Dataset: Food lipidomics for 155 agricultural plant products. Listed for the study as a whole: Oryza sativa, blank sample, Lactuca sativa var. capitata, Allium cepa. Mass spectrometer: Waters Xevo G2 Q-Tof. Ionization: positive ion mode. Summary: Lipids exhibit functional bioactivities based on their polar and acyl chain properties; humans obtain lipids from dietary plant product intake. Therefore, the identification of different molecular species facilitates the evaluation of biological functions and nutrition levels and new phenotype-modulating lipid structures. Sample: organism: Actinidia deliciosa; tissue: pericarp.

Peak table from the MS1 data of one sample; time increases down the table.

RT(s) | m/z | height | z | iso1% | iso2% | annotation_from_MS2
3 | 171.149 | 1.1e3 | - | - | - |
9 | 147.930 | 1.2e3 | - | - | - |
14 | 365.104 | 1.2e4 | 1 | 15 | - |
14 | 1155.283 | 1.1e3 | - | - | - |
15 | 203.051 | 3.5e4 | 1 | 7 | - |
15 | 393.077 | 1.4e4 | 1 | 18 | - |
15 | 579.149 | 1.1e4 | 1 | 29 | 7 |
15 | 381.079 | 8.3e3 | - | - | - |
15 | 435.089 | 7.3e3 | - | - | - |
15 | 145.049 | 3.5e3 | - | - | - |
15 | 325.108 | 1.1e3 | - | - | - |
17 | 409.051 | 2.0e4 | - | - | - |
17 | 493.071 | 1.3e4 | - | - | - |
17 | 451.063 | 1.2e4 | - | - | - |
17 | 127.037 | 4.9e3 | - | - | - |
17 | 180.084 | 3.2e3 | - | - | - |
17 | 163.059 | 2.0e3 | - | - | - |
17 | 413.104 | 1.3e3 | - | - | - |
19 | 209.043 | 3.7e4 | 1 | 12 | - |
19 | 247.080 | 2.8e3 | - | - | - |
19 | 455.117 | 2.4e3 | - | - | - |
19 | 289.071 | 1.5e3 | - | - | - |
19 | 229.071 | 1.5e3 | - | - | - |
19 | 291.085 | 6.8e3 | 1 | 18 | - |
19 | 219.102 | 2.6e3 | - | - | - |
19 | 867.202 | 1.2e3 | - | - | - |
19 | 387.103 | 1.2e3 | - | - | - |
19 | 163.037 | 1.1e3 | - | - | - |
20 | 202.123 | 6.3e3 | - | - | - |
21 | 466.266 | 1.3e3 | - | - | - |
22 | 233.080 | 1.6e3 | - | - | - |
22 | 227.155 | 1.1e3 | - | - | - |
22 | 1057.527 | 2.0e3 | 1 | 65 | 25 |
23 | 200.074 | 1.1e3 | - | - | - |
24 | 483.312 | 1.1e3 | 1 | 44 | - |
29 | 549.343 | 1.5e3 | - | - | - |
29 | 487.338 | 1.2e3 | - | - | - |
33 | 255.159 | 1.7e3 | - | - | - |
37 | 487.341 | 1.4e3 | - | - | - |
37 | 269.201 | 7.7e3 | 1 | 24 | - |
38 | 225.196 | 1.8e3 | - | - | - |
39 | 531.333 | 1.3e3 | - | - | - |
42 | 485.323 | 1.1e3 | - | - | - |
45 | 147.931 | 1.3e3 | - | - | - |
47 | 487.342 | 1.2e3 | - | - | - |
48 | 267.184 | 2.3e4 | - | - | - |
48 | 268.191 | 8.7e3 | - | - | - |
48 | 533.349 | 1.3e3 | - | - | - |
51 | 485.327 | 1.7e3 | - | - | - |
53 | 487.346 | 1.5e3 | - | - | - |
53 | 469.328 | 1.1e3 | - | - | - |
53 | 487.340 | 1.1e3 | 1 | 49 | - |
53 | 533.342 | 1.1e3 | - | - | - |
56 | 293.211 | 1.6e3 | - | - | - |
62 | 489.356 | 1.1e3 | - | - | - |
62 | 471.344 | 2.3e3 | 1 | 40 | - |
74 | 635.394 | 1.4e3 | - | - | - |
77 | 279.161 | 1.5e3 | - | - | - |
77 | 149.024 | 5.6e3 | - | - | - |
77 | 489.352 | 1.1e3 | - | - | - |
78 | 453.335 | 2.8e3 | 1 | 29 | 8 |
78 | 205.083 | 1.1e3 | - | - | - |
78 | 518.322 | 4.0e3 | 1 | 26 | - |
78 | 279.157 | 2.0e3 | - | - | - |
78 | 635.391 | 1.5e3 | - | - | - |
80 | 586.451 | 1.1e3 | - | - | - |
80 | 471.343 | 1.3e3 | 1 | 22 | - |
87 | 688.519 | 1.2e3 | - | - | - |
87 | 489.355 | 1.6e3 | 1 | 33 | - |
88 | 313.237 | 1.2e3 | - | - | - |
88 | 600.465 | 1.5e3 | - | - | - |
88 | 644.494 | 1.4e3 | - | - | - |
89 | 644.485 | 1.5e3 | - | - | - |
89 | 600.471 | 1.3e3 | - | - | - |
92 | 556.435 | 1.8e3 | - | - | - |
93 | 644.490 | 1.4e3 | - | - | - |
94 | 702.534 | 1.2e3 | 1 | 38 | - |
94 | 163.039 | 1.7e3 | - | - | - |
94 | 163.041 | 1.3e3 | - | - | - |
94 | 600.469 | 1.5e3 | - | - | - |
95 | 556.440 | 1.7e3 | - | - | - |
96 | 512.410 | 1.6e3 | - | - | - |
97 | 658.511 | 1.3e3 | - | - | - |
99 | 746.558 | 1.3e3 | - | - | - |
100 | 702.532 | 1.4e3 | 1 | 33 | - |
101 | 512.408 | 1.6e3 | - | - | - |
101 | 474.364 | 1.6e3 | - | - | - |
102 | 455.349 | 1.7e3 | - | - | - |
102 | 490.389 | 1.1e3 | - | - | - |
102 | 658.505 | 2.7e3 | - | - | - |
103 | 473.362 | 3.5e3 | 1 | 28 | - |
103 | 520.338 | 3.1e3 | - | - | - |
105 | 614.482 | 2.3e3 | - | - | - |
105 | 658.514 | 1.3e3 | 1 | 68 | - |
107 | 274.157 | 1.1e3 | - | - | - |
108 | 570.456 | 2.7e3 | 1 | 30 | 5 |
108 | 545.342 | 1.4e3 | - | - | - |
108 | 546.377 | 1.4e3 | - | - | - |
108 | 532.352 | 1.2e3 | 1 | 32 | - |
108 | 716.551 | 1.2e3 | - | - | - |
109 | 504.322 | 9.9e3 | 1 | 32 | 7 |
109 | 518.335 | 1.7e3 | 1 | 36 | - |
109 | 487.295 | 5.3e3 | 1 | 36 | 6 |
109 | 545.350 | 2.0e3 | - | - | - |
109 | 228.231 | 5.0e3 | - | - | - |
110 | 526.430 | 1.5e3 | - | - | - |
111 | 716.549 | 1.1e3 | - | - | - |
112 | 526.426 | 1.5e3 | - | - | - |
112 | 672.519 | 1.1e3 | - | - | - |
113 | 455.348 | 1.1e3 | - | - | - |
114 | 482.403 | 1.3e3 | - | - | - |
114 | 526.434 | 1.2e3 | - | - | - |
115 | 496.339 | 4.8e3 | 1 | 31 | - |
115 | 628.498 | 1.2e3 | - | - | - |
116 | 454.291 | 1.2e3 | - | - | - |
117 | 434.339 | 1.5e3 | - | - | - |
117 | 417.334 | 5.2e3 | 1 | 28 | - |
120 | 438.340 | 1.3e3 | - | - | - |
121 | 437.340 | 4.1e3 | 1 | 37 | 9 |
121 | 497.362 | 2.5e3 | 1 | 26 | - |
121 | 247.169 | 1.7e3 | 1 | 16 | - |
122 | 522.353 | 2.2e3 | - | - | - |
123 | 497.353 | 1.5e3 | - | - | - |
123 | 499.375 | 1.6e3 | 1 | 46 | - |
124 | 619.396 | 1.8e3 | - | - | - |
125 | 513.357 | 8.8e3 | 1 | 35 | - |
127 | 455.351 | 1.3e3 | - | - | - |
130 | 619.398 | 8.9e3 | 1 | 49 | 13 |
130 | 588.363 | 1.3e3 | 1 | 31 | - |
130 | 566.379 | 1.7e5 | 1 | 32 | 7 |
131 | 184.075 | 1.3e3 | - | - | - |
133 | 588.443 | 1.9e3 | - | - | - |
134 | 280.265 | 1.4e3 | - | - | - |
135 | 544.419 | 2.6e3 | - | - | - |
137 | 315.253 | 2.9e4 | 1 | 21 | 4 | C18H35O4+
137 | 500.392 | 2.4e3 | - | - | - |
137 | 259.191 | 2.2e3 | - | - | - |
137 | 280.262 | 1.4e3 | - | - | - |
138 | 241.180 | 2.4e3 | - | - | - |
140 | 456.366 | 2.2e3 | - | - | - |
140 | 574.446 | 1.8e3 | 1 | 19 | - |
141 | 515.371 | 2.9e4 | 1 | 35 | 9 | C32H51O5+
141 | 469.367 | 3.2e3 | - | - | - |
141 | 439.345 | 2.6e3 | - | - | - |
141 | 532.399 | 2.1e3 | - | - | - |
142 | 256.263 | 4.0e4 | 1 | 15 | - |
142 | 770.619 | 1.5e3 | - | - | - |
142 | 440.362 | 1.4e3 | - | - | - |
144 | 413.367 | 1.2e3 | - | - | - |
144 | 580.395 | 1.1e3 | - | - | - |
146 | 524.369 | 3.0e3 | - | - | - |
146 | 501.392 | 2.1e3 | 1 | 28 | - |
146 | 399.324 | 4.6e3 | 1 | 26 | - |
146 | 398.318 | 3.2e3 | - | - | - |
147 | 416.326 | 1.9e3 | 1 | 27 | - |
149 | 415.318 | 1.1e3 | - | - | - |
150 | 282.279 | 2.9e4 | 1 | 22 | - |
150 | 583.411 | 1.7e3 | - | - | - |
150 | 265.255 | 1.6e3 | - | - | - |
150 | 563.543 | 1.3e3 | 1 | 43 | - |
150 | 600.415 | 1.0e4 | 1 | 44 | - |
151 | 515.373 | 4.5e3 | - | - | - |
151 | 469.366 | 1.2e3 | - | - | - |
153 | 584.431 | 1.3e3 | - | - | - |
153 | 203.179 | 1.5e3 | - | - | - |
154 | 437.340 | 1.5e4 | 1 | 26 | 9 |
154 | 497.361 | 8.9e3 | 1 | 34 | - |
154 | 247.170 | 5.1e3 | - | - | - |
154 | 601.420 | 4.5e3 | - | - | - |
154 | 191.181 | 2.2e3 | - | - | - |
154 | 189.161 | 2.1e3 | - | - | - |
154 | 555.412 | 1.8e3 | - | - | - |
154 | 249.183 | 1.5e3 | - | - | - |
154 | 556.427 | 1.2e3 | - | - | - |
156 | 561.378 | 1.7e3 | - | - | - |
156 | 308.295 | 1.4e3 | - | - | - |
157 | 270.280 | 1.2e3 | - | - | - |
158 | 415.319 | 1.7e3 | - | - | - |
159 | 417.336 | 5.1e3 | - | - | - |
160 | 282.221 | 8.2e3 | 1 | 27 | - |
160 | 417.333 | 4.4e3 | - | - | - |
160 | 601.416 | 3.3e3 | - | - | - |
161 | 416.324 | 1.1e3 | - | - | - |
163 | 228.196 | 3.3e3 | - | - | - |
168 | 284.295 | 3.0e4 | 1 | 23 | - |
171 | 228.195 | 3.1e3 | - | - | - |
171 | 501.394 | 1.9e3 | 1 | 51 | - |
171 | 244.194 | 1.3e3 | - | - | - |
171 | 483.382 | 1.1e3 | - | - | - |
173 | 441.394 | 1.8e3 | 1 | 26 | - |
173 | 567.576 | 1.2e3 | - | - | - |
176 | 601.422 | 5.1e3 | 1 | 42 | 8 |
176 | 600.415 | 4.9e3 | - | - | - |
176 | 310.310 | 1.1e4 | 1 | 26 | - |
178 | 439.356 | 7.0e4 | 1 | 31 | 7 | C30H47O2+
178 | 499.377 | 9.5e3 | 1 | 27 | 5 |
178 | 589.407 | 7.9e3 | 1 | 38 | - |
178 | 611.465 | 2.4e3 | 1 | 37 | - |
178 | 607.421 | 2.4e3 | - | - | - |
178 | 824.553 | 2.3e3 | - | - | - |
